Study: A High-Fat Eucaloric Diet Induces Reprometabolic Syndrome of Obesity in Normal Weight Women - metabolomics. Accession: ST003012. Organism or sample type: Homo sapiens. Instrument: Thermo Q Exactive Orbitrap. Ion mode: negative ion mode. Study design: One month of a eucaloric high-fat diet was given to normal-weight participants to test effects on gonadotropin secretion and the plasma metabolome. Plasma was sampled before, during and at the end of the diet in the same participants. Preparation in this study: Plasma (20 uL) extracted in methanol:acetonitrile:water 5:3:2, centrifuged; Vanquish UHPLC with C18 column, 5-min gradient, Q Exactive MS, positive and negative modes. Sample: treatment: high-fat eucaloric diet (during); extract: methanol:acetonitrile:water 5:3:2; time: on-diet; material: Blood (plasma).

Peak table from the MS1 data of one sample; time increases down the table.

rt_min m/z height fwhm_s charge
1.89 323.078 5.5e4 4 -
1.89 195.139 4.9e4 3 -
1.89 185.154 2.1e5 7 -
1.89 619.290 2.0e5 2 -
1.89 566.347 1.7e5 5 -
1.89 182.988 1.5e5 5 -
1.89 321.174 1.5e5 2 -
1.89 780.416 1.4e5 3 1
1.89 209.004 1.2e5 7 -
1.89 324.094 1.1e5 5 -
1.89 315.182 1.1e5 4 -
1.89 120.941 9.5e4 3 -
1.89 268.072 9.3e4 3 -
1.89 155.070 8.5e4 11 -
1.89 304.071 8.3e4 2 -
1.89 65.141 7.3e4 4 -
1.89 99.044 5.9e4 12 -
1.89 134.046 5.5e4 13 -
1.89 77.968 4.9e4 3 -
1.90 568.363 3.9e5 16 -
1.90 248.080 3.7e5 3 2
1.90 297.066 3.0e5 3 -
1.90 136.890 2.8e5 8 -
1.90 595.289 1.2e5 2 -
1.90 595.495 9.8e4 9 -
1.90 409.237 8.5e4 7 -
1.90 213.186 7.8e4 19 -
1.90 192.911 7.8e4 10 -
1.90 127.075 7.5e4 18 -
1.90 323.170 7.4e4 2 -
1.90 113.023 7.3e4 25 -
1.90 303.073 6.4e4 5 -
1.90 524.300 6.1e4 6 -
1.90 167.071 5.4e4 9 -
1.90 279.164 4.1e5 2 -
1.90 452.279 2.7e5 6 -
1.90 134.024 2.5e5 3 -
1.90 551.254 2.5e5 2 1
1.90 211.046 2.2e5 2 -
1.90 166.040 1.5e5 2 -
1.90 512.300 1.5e5 4 -
1.90 241.039 1.2e5 3 -
1.90 135.894 9.2e4 10 -
1.90 142.050 9.2e4 15 -
1.90 612.262 9.1e4 7 -
1.90 329.013 6.6e4 2 -
1.90 208.119 6.6e4 6 -
1.90 149.009 6.5e4 1 -
1.91 291.200 3.3e5 3 1
1.91 167.037 8.6e4 1 -
1.91 379.157 8.1e4 1 -
1.91 255.160 6.3e4 7 -
1.91 378.242 4.9e4 5 -
1.91 137.023 4.6e4 7 -
1.92 435.203 1.5e5 2 -
1.92 127.039 9.5e4 18 -
1.92 183.012 5.8e4 5 -
1.92 353.201 4.0e5 2 1
1.92 243.160 2.6e5 4 -
1.92 421.187 1.4e5 2 -
1.92 650.367 5.9e4 2 -
1.92 100.984 5.3e4 4 -
1.93 526.316 1.6e5 6 -
1.93 115.919 1.2e5 14 -
1.93 222.134 8.5e4 5 -
1.93 393.173 7.0e4 3 -
1.93 389.237 6.4e4 3 -
1.93 365.062 5.7e4 2 -
1.93 261.026 4.4e4 2 -
1.93 421.227 3.3e5 2 1
1.93 172.040 2.3e5 3 -
1.93 173.060 1.8e5 3 -
1.93 397.227 1.7e5 2 -
1.93 271.229 1.5e5 9 -
1.93 269.080 1.4e5 3 -
1.93 223.028 1.3e5 3 -
1.93 313.049 8.3e4 4 -
1.93 305.161 6.5e4 8 -
1.93 349.204 5.7e4 2 -
1.94 138.019 2.7e5 6 -
1.94 305.216 1.7e5 3 -
1.94 116.923 1.2e5 7 -
1.94 323.190 1.2e5 2 -
1.94 441.253 7.0e4 1 -
1.94 100.932 3.4e5 13 -
1.94 129.055 2.7e5 24 -
1.94 162.099 2.5e5 6 -
1.94 253.093 1.9e5 6 -
1.94 201.149 1.8e5 4 -
1.94 724.421 1.4e5 3 -
1.94 175.076 1.1e5 4 -
1.94 184.052 1.1e5 3 -
1.94 202.063 8.5e4 3 -
1.94 313.070 7.9e4 3 -
1.94 136.039 7.8e4 5 -
1.94 149.060 6.2e4 5 -
1.94 235.101 6.0e4 11 -
1.94 238.098 5.6e4 4 -
1.94 98.043 4.2e4 2 -
1.95 556.326 3.7e5 5 1
